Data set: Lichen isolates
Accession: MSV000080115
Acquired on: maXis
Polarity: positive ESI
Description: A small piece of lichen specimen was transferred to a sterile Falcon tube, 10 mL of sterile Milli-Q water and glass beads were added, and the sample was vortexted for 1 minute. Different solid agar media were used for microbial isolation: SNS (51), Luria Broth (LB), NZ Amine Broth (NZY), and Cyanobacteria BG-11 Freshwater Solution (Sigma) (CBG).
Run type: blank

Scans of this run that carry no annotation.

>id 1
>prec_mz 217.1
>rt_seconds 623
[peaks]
108.6 | 0.067
109.5 | 0.064
115.9 | 0.055
132.0 | 0.058
145.6 | 0.064
175.0 | 0.086
175.1 | 0.078
178.6 | 0.103
196.9 | 0.062
206.8 | 0.065
215.1 | 0.056
217.1 | 1.000

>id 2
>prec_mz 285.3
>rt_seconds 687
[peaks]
45.5 | 0.522
91.6 | 0.433
114.8 | 0.511
118.2 | 0.489
132.7 | 0.433
168.8 | 0.533
229.2 | 0.522
239.1 | 0.556
268.3 | 0.444
275.5 | 0.567
283.3 | 0.467
285.2 | 1.000
285.2 | 0.511
285.3 | 0.689

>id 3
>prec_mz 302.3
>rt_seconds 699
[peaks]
79.3 | 0.069
92.8 | 0.065
102.1 | 0.088
109.5 | 0.057
116.1 | 0.119
122.1 | 0.059
162.9 | 0.052
205.3 | 0.053
224.2 | 0.056
248.1 | 0.057
263.9 | 0.059
282.8 | 0.053
284.3 | 0.055
302.3 | 1.000

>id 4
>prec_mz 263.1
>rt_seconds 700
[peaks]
52.7 | 0.073
90.8 | 0.072
111.4 | 0.070
116.9 | 0.075
186.5 | 0.081
192.1 | 0.075
211.2 | 0.073
223.1 | 0.160
223.2 | 0.078
225.0 | 0.110
226.0 | 0.092
261.1 | 1.000
263.1 | 0.711
263.1 | 0.113

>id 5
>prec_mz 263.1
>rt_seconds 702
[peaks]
67.5 | 0.062
74.0 | 0.065
84.4 | 0.069
132.4 | 0.066
157.5 | 0.078
183.3 | 0.071
201.9 | 0.065
229.9 | 0.065
230.0 | 0.063
258.7 | 0.074
261.1 | 1.000
263.0 | 0.092
263.1 | 0.475
263.1 | 0.100

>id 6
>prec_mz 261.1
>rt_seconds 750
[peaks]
91.0 | 0.068
143.0 | 0.081
147.5 | 0.072
158.0 | 0.081
167.3 | 0.080
171.7 | 0.068
204.0 | 0.072
204.7 | 0.068
206.9 | 0.072
222.5 | 0.071
248.8 | 0.092
257.5 | 0.086
261.1 | 1.000
261.2 | 0.086

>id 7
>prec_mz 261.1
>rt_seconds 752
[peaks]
54.2 | 0.046
95.8 | 0.052
97.1 | 0.048
144.3 | 0.058
148.9 | 0.051
161.4 | 0.043
189.9 | 0.042
196.8 | 0.047
215.5 | 0.048
250.3 | 0.043
257.3 | 0.048
258.9 | 0.046
261.0 | 0.040
261.1 | 1.000

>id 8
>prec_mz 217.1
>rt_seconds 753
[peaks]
83.6 | 0.085
100.7 | 0.067
107.0 | 0.053
112.9 | 0.054
116.7 | 0.069
132.3 | 0.076
133.7 | 0.080
158.5 | 0.075
179.0 | 0.076
179.9 | 0.050
191.2 | 0.054
199.1 | 0.080
217.1 | 1.000
217.4 | 0.050

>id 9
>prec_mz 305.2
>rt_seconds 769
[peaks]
157.8 | 0.077
158.3 | 0.075
165.5 | 0.101
187.6 | 0.074
196.9 | 0.085
223.9 | 0.074
242.8 | 0.077
262.9 | 0.075
263.9 | 0.080
269.9 | 0.090
279.9 | 0.082
281.9 | 0.085
303.2 | 0.085
305.2 | 1.000

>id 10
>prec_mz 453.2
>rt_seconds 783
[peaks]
113.0 | 0.052
133.1 | 0.068
169.4 | 0.048
173.1 | 0.065
184.6 | 0.057
240.2 | 0.055
255.1 | 0.065
384.0 | 0.061
387.9 | 0.061
409.3 | 0.059
419.3 | 0.052
435.3 | 0.064
440.1 | 0.051
453.2 | 1.000

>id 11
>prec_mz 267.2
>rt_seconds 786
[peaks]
62.3 | 0.084
73.2 | 0.082
87.1 | 0.094
91.9 | 0.080
135.1 | 0.084
154.3 | 0.096
199.6 | 0.088
224.9 | 0.082
243.0 | 0.100
245.6 | 0.107
247.0 | 0.084
263.1 | 0.086
267.2 | 1.000
267.3 | 0.086

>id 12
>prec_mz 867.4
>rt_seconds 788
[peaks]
437.2 | 0.033
452.4 | 0.022
452.7 | 0.021
452.9 | 0.021
453.2 | 1.000
453.5 | 0.031
453.7 | 0.024
454.2 | 0.240
455.2 | 0.112
456.2 | 0.066
692.0 | 0.024

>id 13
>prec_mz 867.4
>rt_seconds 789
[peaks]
75.5 | 0.025
93.2 | 0.031
150.0 | 0.026
313.7 | 0.027
331.8 | 0.025
351.9 | 0.028
371.2 | 0.028
378.2 | 0.025
437.2 | 0.027
453.2 | 1.000
454.2 | 0.361
455.2 | 0.128
456.2 | 0.057
550.9 | 0.033

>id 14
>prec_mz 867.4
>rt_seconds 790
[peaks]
87.7 | 0.055
175.6 | 0.066
180.6 | 0.072
265.3 | 0.058
309.2 | 0.057
359.3 | 0.069
414.1 | 0.061
449.2 | 0.055
453.2 | 1.000
454.2 | 0.422
455.2 | 0.107
456.2 | 0.054
533.8 | 0.066
653.9 | 0.059

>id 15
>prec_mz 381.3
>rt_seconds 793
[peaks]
61.4 | 0.055
171.1 | 0.106
172.1 | 0.093
197.0 | 0.068
205.1 | 0.063
249.0 | 0.050
322.8 | 0.058
325.0 | 0.063
335.9 | 0.050
338.2 | 0.059
365.1 | 0.052
370.8 | 0.054
379.5 | 0.088
381.3 | 1.000

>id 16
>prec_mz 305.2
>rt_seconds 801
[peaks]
170.7 | 0.048
183.9 | 0.044
187.5 | 0.040
209.0 | 0.039
243.5 | 0.039
244.9 | 0.052
247.5 | 0.043
262.1 | 0.047
263.9 | 0.042
265.5 | 0.050
268.1 | 0.048
303.1 | 0.105
305.1 | 0.042
305.2 | 1.000

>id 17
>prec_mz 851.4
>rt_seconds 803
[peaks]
108.9 | 0.084
156.0 | 0.067
245.7 | 0.069
321.8 | 0.079
436.3 | 0.062
437.1 | 0.129
437.2 | 1.000
438.2 | 0.408
440.2 | 0.082
465.0 | 0.062
469.8 | 0.066
659.1 | 0.072
779.5 | 0.064
809.0 | 0.069

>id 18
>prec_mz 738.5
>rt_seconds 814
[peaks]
100.1 | 0.078
113.9 | 0.065
241.4 | 0.083
324.2 | 0.138
328.5 | 0.063
416.9 | 0.079
435.1 | 0.086
437.2 | 1.000
437.3 | 0.068
438.2 | 0.363
439.2 | 0.071
694.0 | 0.065
736.5 | 0.107
738.5 | 0.073

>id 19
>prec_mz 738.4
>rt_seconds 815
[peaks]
189.1 | 0.061
201.2 | 0.066
289.8 | 0.069
303.1 | 0.087
304.1 | 0.068
318.2 | 0.057
323.2 | 0.055
437.2 | 1.000
438.2 | 0.280
439.2 | 0.095
453.2 | 0.055
618.6 | 0.059
694.6 | 0.068
738.5 | 0.102

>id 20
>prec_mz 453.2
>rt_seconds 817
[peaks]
141.1 | 0.061
144.2 | 0.073
152.0 | 0.059
162.9 | 0.065
294.1 | 0.065
299.2 | 0.076
318.9 | 0.061
332.8 | 0.061
378.3 | 0.073
383.3 | 0.077
385.9 | 0.059
421.6 | 0.080
451.4 | 0.061
453.2 | 1.000

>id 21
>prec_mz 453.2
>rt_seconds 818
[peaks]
108.1 | 0.091
169.6 | 0.071
183.6 | 0.087
229.0 | 0.085
258.8 | 0.087
285.0 | 0.081
290.2 | 0.079
298.1 | 0.067
379.8 | 0.077
392.8 | 0.081
437.2 | 0.073
451.3 | 0.083
453.2 | 1.000
453.3 | 0.077

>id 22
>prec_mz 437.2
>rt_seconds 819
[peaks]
182.3 | 0.031
217.1 | 0.030
223.7 | 0.030
239.2 | 0.035
264.0 | 0.038
288.1 | 0.032
310.2 | 0.032
321.6 | 0.035
337.0 | 0.034
339.0 | 0.030
385.7 | 0.034
396.4 | 0.045
437.2 | 1.000
437.3 | 0.032

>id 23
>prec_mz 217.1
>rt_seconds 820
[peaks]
52.5 | 0.078
86.1 | 0.085
96.5 | 0.091
99.0 | 0.080
101.3 | 0.100
118.1 | 0.087
129.1 | 0.070
135.0 | 0.089
146.0 | 0.072
171.5 | 0.095
183.9 | 0.109
217.1 | 1.000
217.3 | 0.046

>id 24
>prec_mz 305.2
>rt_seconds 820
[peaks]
76.3 | 0.077
91.7 | 0.057
111.2 | 0.066
111.5 | 0.057
115.1 | 0.065
135.7 | 0.063
141.0 | 0.060
149.0 | 0.057
164.1 | 0.069
179.1 | 0.057
264.9 | 0.057
302.9 | 0.062
305.0 | 0.111
305.2 | 1.000

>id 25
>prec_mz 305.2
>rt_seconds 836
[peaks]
91.6 | 0.046
104.6 | 0.051
125.1 | 0.043
130.0 | 0.046
136.2 | 0.049
198.9 | 0.050
222.1 | 0.047
234.9 | 0.046
241.0 | 0.048
267.1 | 0.044
268.1 | 0.044
302.3 | 0.053
303.1 | 0.071
305.2 | 1.000

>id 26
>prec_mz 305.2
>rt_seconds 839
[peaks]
100.3 | 0.062
124.1 | 0.064
132.7 | 0.067
142.6 | 0.064
183.2 | 0.065
193.6 | 0.069
207.9 | 0.059
217.5 | 0.073
239.8 | 0.075
275.9 | 0.060
299.8 | 0.070
303.1 | 0.336
305.1 | 0.060
305.2 | 1.000

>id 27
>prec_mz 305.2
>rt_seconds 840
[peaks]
88.7 | 0.064
114.2 | 0.059
115.5 | 0.054
149.0 | 0.082
154.8 | 0.075
171.5 | 0.065
208.9 | 0.063
235.2 | 0.063
245.4 | 0.062
261.9 | 0.063
266.3 | 0.062
303.1 | 0.214
305.2 | 1.000
305.2 | 0.054

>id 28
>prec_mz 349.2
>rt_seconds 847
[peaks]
189.1 | 0.094
192.9 | 0.092
215.0 | 0.082
218.2 | 0.096
226.8 | 0.110
252.8 | 0.084
289.1 | 0.090
302.8 | 0.080
305.2 | 0.096
328.0 | 0.074
333.2 | 0.108
339.6 | 0.076
347.3 | 0.086
349.2 | 1.000

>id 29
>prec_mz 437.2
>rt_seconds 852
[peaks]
130.0 | 0.078
151.1 | 0.071
204.3 | 0.075
236.1 | 0.094
259.2 | 0.083
303.1 | 0.103
358.8 | 0.080
376.5 | 0.083
411.4 | 0.073
419.4 | 0.073
421.4 | 0.108
437.2 | 1.000
437.3 | 0.080
437.3 | 0.087

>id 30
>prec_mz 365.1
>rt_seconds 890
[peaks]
63.6 | 0.085
110.4 | 0.078
125.6 | 0.132
200.7 | 0.081
227.0 | 0.087
269.2 | 0.085
272.1 | 0.081
324.1 | 0.065
345.1 | 0.094
363.3 | 0.076
365.0 | 0.087
365.1 | 0.065
365.1 | 1.000
365.2 | 0.051

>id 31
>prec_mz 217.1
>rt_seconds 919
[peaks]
45.8 | 0.047
82.0 | 0.052
89.8 | 0.042
99.8 | 0.038
100.1 | 0.040
131.3 | 0.050
136.7 | 0.052
143.3 | 0.046
148.4 | 0.040
165.0 | 0.041
184.9 | 0.049
215.1 | 0.052
217.1 | 1.000

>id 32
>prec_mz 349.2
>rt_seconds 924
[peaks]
67.7 | 0.090
93.5 | 0.117
136.1 | 0.090
136.4 | 0.092
158.6 | 0.094
207.0 | 0.109
208.9 | 0.107
221.0 | 0.085
259.0 | 0.081
265.9 | 0.092
272.6 | 0.115
300.2 | 0.083
324.1 | 0.083
349.2 | 1.000

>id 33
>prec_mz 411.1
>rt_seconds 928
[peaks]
150.3 | 0.062
200.1 | 0.068
273.1 | 0.062
284.2 | 0.056
314.6 | 0.068
350.1 | 0.066
368.9 | 0.059
372.1 | 0.056
372.8 | 0.067
393.2 | 0.055
408.3 | 0.057
411.0 | 0.057
411.1 | 1.000
411.2 | 0.059

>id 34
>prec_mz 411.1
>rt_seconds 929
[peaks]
84.9 | 0.019
101.0 | 0.020
196.2 | 0.021
220.4 | 0.019
249.1 | 0.020
275.9 | 0.021
308.5 | 0.019
333.9 | 0.020
335.3 | 0.020
352.2 | 0.025
382.8 | 0.021
391.7 | 0.019
409.3 | 0.020
411.1 | 1.000

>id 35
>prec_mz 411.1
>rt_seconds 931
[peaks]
145.4 | 0.017
176.1 | 0.018
188.8 | 0.020
206.6 | 0.018
245.3 | 0.020
292.6 | 0.018
297.3 | 0.017
301.1 | 0.017
303.9 | 0.018
333.9 | 0.019
371.2 | 0.018
396.5 | 0.018
409.2 | 0.022
411.1 | 1.000

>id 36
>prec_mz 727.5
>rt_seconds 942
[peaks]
161.1 | 0.044
210.2 | 0.032
247.1 | 0.043
311.3 | 0.031
329.2 | 0.033
365.9 | 0.040
438.0 | 0.034
511.5 | 0.031
547.8 | 0.046
550.1 | 0.030
641.4 | 0.033
710.7 | 0.031
727.5 | 1.000
727.7 | 0.040

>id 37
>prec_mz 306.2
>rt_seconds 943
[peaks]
69.7 | 0.112
87.1 | 0.115
149.0 | 0.467
192.1 | 0.118
194.7 | 0.164
197.4 | 0.191
199.4 | 0.133
219.0 | 0.121
238.6 | 0.112
263.5 | 0.133
289.9 | 0.158
303.4 | 0.121
304.2 | 0.155
306.2 | 1.000

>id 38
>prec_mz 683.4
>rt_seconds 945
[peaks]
102.1 | 0.056
112.8 | 0.039
232.1 | 0.046
246.1 | 0.039
306.2 | 0.039
372.6 | 0.040
401.2 | 0.041
406.3 | 0.042
538.5 | 0.069
540.0 | 0.045
581.0 | 0.043
627.7 | 0.047
681.9 | 0.039
683.4 | 1.000

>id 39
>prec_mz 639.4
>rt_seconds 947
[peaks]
173.5 | 0.026
218.1 | 0.024
233.9 | 0.028
246.1 | 0.026
346.1 | 0.025
362.9 | 0.034
448.4 | 0.028
454.8 | 0.024
551.7 | 0.028
571.7 | 0.024
632.0 | 0.023
637.0 | 0.025
639.4 | 1.000
639.5 | 0.037

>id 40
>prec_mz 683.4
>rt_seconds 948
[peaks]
122.0 | 0.066
146.1 | 0.072
166.3 | 0.061
227.1 | 0.082
312.0 | 0.058
341.9 | 0.057
362.8 | 0.067
406.3 | 0.058
412.9 | 0.067
451.2 | 0.061
547.1 | 0.064
618.1 | 0.061
635.7 | 0.057
683.4 | 1.000

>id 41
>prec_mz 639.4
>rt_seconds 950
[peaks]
141.2 | 0.032
171.1 | 0.031
181.6 | 0.031
199.1 | 0.034
243.1 | 0.058
330.9 | 0.030
345.1 | 0.032
347.2 | 0.030
380.1 | 0.039
392.2 | 0.030
557.8 | 0.034
639.2 | 0.038
639.2 | 0.033
639.4 | 1.000

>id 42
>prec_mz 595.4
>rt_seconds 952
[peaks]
170.1 | 0.025
186.1 | 0.022
342.3 | 0.022
363.2 | 0.025
374.4 | 0.021
411.9 | 0.021
470.1 | 0.022
509.3 | 0.035
523.3 | 0.028
532.6 | 0.023
593.9 | 0.024
595.2 | 0.027
595.3 | 0.025
595.4 | 1.000

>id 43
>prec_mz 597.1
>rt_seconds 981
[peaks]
185.9 | 0.061
241.1 | 0.068
274.2 | 0.068
301.2 | 0.058
311.3 | 0.078
318.2 | 0.062
331.1 | 0.058
346.3 | 0.058
464.1 | 0.067
498.4 | 0.062
595.4 | 0.131
596.8 | 0.073
596.9 | 0.078
597.1 | 1.000

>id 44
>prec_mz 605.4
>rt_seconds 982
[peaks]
181.1 | 0.062
227.0 | 0.047
262.9 | 0.051
265.9 | 0.052
328.3 | 0.052
470.8 | 0.044
534.9 | 0.056
559.1 | 0.047
562.4 | 0.044
586.5 | 0.044
603.4 | 0.076
603.4 | 0.084
605.1 | 0.068
605.4 | 1.000

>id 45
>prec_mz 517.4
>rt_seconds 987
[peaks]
108.5 | 0.063
111.9 | 0.079
173.0 | 0.072
223.1 | 0.059
253.9 | 0.057
261.0 | 0.054
292.4 | 0.070
333.2 | 0.072
427.3 | 0.067
456.2 | 0.060
459.3 | 0.060
474.2 | 0.073
515.5 | 0.062
517.4 | 1.000

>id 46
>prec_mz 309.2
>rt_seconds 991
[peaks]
94.4 | 0.067
121.3 | 0.049
144.2 | 0.048
144.8 | 0.043
175.6 | 0.042
200.9 | 0.050
201.2 | 0.052
243.5 | 0.049
261.7 | 0.054
282.8 | 0.043
284.3 | 0.073
284.6 | 0.052
307.2 | 0.162
309.2 | 1.000

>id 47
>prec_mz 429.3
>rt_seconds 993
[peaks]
58.9 | 0.085
210.9 | 0.079
211.1 | 0.077
297.3 | 0.079
349.2 | 0.073
359.5 | 0.096
360.5 | 0.109
370.6 | 0.102
378.3 | 0.089
378.5 | 0.085
382.8 | 0.083
426.2 | 0.087
426.5 | 0.102
429.3 | 1.000

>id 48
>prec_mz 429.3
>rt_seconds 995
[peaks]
214.7 | 0.043
223.5 | 0.044
227.0 | 0.048
227.9 | 0.043
240.1 | 0.043
257.1 | 0.052
291.0 | 0.050
311.3 | 0.063
324.3 | 0.044
343.6 | 0.045
364.6 | 0.052
409.0 | 0.048
426.4 | 0.062
429.3 | 1.000

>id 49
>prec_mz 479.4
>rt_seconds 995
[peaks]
114.0 | 0.091
125.1 | 0.102
225.1 | 0.188
226.2 | 0.090
274.4 | 0.086
282.4 | 0.098
420.1 | 0.086
421.4 | 0.103
442.3 | 0.105
461.4 | 0.372
462.4 | 0.167
477.3 | 0.153
477.5 | 0.141
479.4 | 1.000

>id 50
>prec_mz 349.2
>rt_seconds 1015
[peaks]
69.5 | 0.056
109.1 | 0.056
149.0 | 0.069
153.2 | 0.062
195.1 | 0.072
210.2 | 0.064
215.3 | 0.074
231.9 | 0.068
259.2 | 0.064
286.9 | 0.085
311.8 | 0.059
347.2 | 0.077
349.1 | 0.072
349.2 | 1.000

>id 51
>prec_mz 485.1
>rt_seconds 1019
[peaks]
63.9 | 0.051
197.9 | 0.048
209.7 | 0.055
283.3 | 0.041
322.1 | 0.040
392.6 | 0.040
404.7 | 0.044
426.9 | 0.040
438.0 | 0.040
461.3 | 0.044
482.3 | 0.040
482.3 | 0.038
482.8 | 0.062
485.1 | 1.000

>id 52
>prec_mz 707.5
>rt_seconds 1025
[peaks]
204.4 | 0.049
271.1 | 0.051
289.1 | 0.050
362.9 | 0.052
379.0 | 0.050
450.3 | 0.063
528.0 | 0.052
623.4 | 0.061
626.1 | 0.062
655.1 | 0.055
703.9 | 0.052
705.5 | 0.053
707.4 | 0.050
707.5 | 1.000

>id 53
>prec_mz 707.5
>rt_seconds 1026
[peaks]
233.3 | 0.029
260.3 | 0.027
266.0 | 0.024
324.2 | 0.031
479.9 | 0.030
550.0 | 0.030
614.6 | 0.024
624.9 | 0.030
644.4 | 0.029
671.4 | 0.026
703.4 | 0.024
704.5 | 0.042
707.1 | 0.042
707.5 | 1.000

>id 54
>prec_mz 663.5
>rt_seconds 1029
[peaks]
185.6 | 0.039
191.2 | 0.046
227.0 | 0.045
308.9 | 0.054
324.5 | 0.042
450.2 | 0.042
504.3 | 0.036
521.5 | 0.078
523.5 | 0.066
568.2 | 0.040
661.1 | 0.040
661.4 | 0.048
663.4 | 0.050
663.5 | 1.000

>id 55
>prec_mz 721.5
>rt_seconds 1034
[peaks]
128.9 | 0.078
185.1 | 0.093
226.9 | 0.085
307.2 | 0.097
311.3 | 0.085
353.0 | 0.091
431.9 | 0.132
441.3 | 0.099
509.0 | 0.078
677.4 | 0.093
685.4 | 0.078
692.5 | 0.113
721.5 | 1.000
721.6 | 0.095

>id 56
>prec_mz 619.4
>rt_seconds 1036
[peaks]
79.6 | 0.017
149.0 | 0.019
177.4 | 0.016
266.0 | 0.020
274.2 | 0.019
310.9 | 0.019
412.2 | 0.019
461.4 | 0.025
465.4 | 0.024
502.1 | 0.016
588.3 | 0.020
619.3 | 0.017
619.4 | 1.000
619.5 | 0.030

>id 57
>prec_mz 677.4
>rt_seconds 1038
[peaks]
159.1 | 0.081
286.3 | 0.070
323.2 | 0.075
325.1 | 0.076
381.1 | 0.073
396.3 | 0.085
400.3 | 0.108
403.2 | 0.073
404.9 | 0.090
473.0 | 0.076
535.5 | 0.078
537.4 | 0.085
677.4 | 1.000
677.5 | 0.080

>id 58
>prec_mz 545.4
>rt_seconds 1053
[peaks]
155.1 | 0.092
262.9 | 0.084
291.2 | 0.077
298.8 | 0.086
302.9 | 0.098
311.2 | 0.075
323.2 | 0.096
378.3 | 0.083
406.9 | 0.086
417.9 | 0.073
459.1 | 0.077
499.4 | 0.129
541.5 | 0.081
545.4 | 1.000

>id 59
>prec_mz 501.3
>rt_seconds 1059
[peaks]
123.1 | 0.071
227.0 | 0.072
232.1 | 0.076
253.9 | 0.075
295.0 | 0.056
303.9 | 0.062
363.9 | 0.062
396.6 | 0.076
430.5 | 0.061
476.0 | 0.088
499.1 | 0.066
499.3 | 0.070
501.1 | 0.064
501.3 | 1.000

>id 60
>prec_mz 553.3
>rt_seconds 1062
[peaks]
65.4 | 0.056
237.0 | 0.078
313.4 | 0.061
333.2 | 0.071
380.2 | 0.060
419.2 | 0.074
433.2 | 0.058
463.0 | 0.062
477.5 | 0.062
528.0 | 0.058
532.5 | 0.070
551.3 | 0.062
553.3 | 1.000
553.4 | 0.058
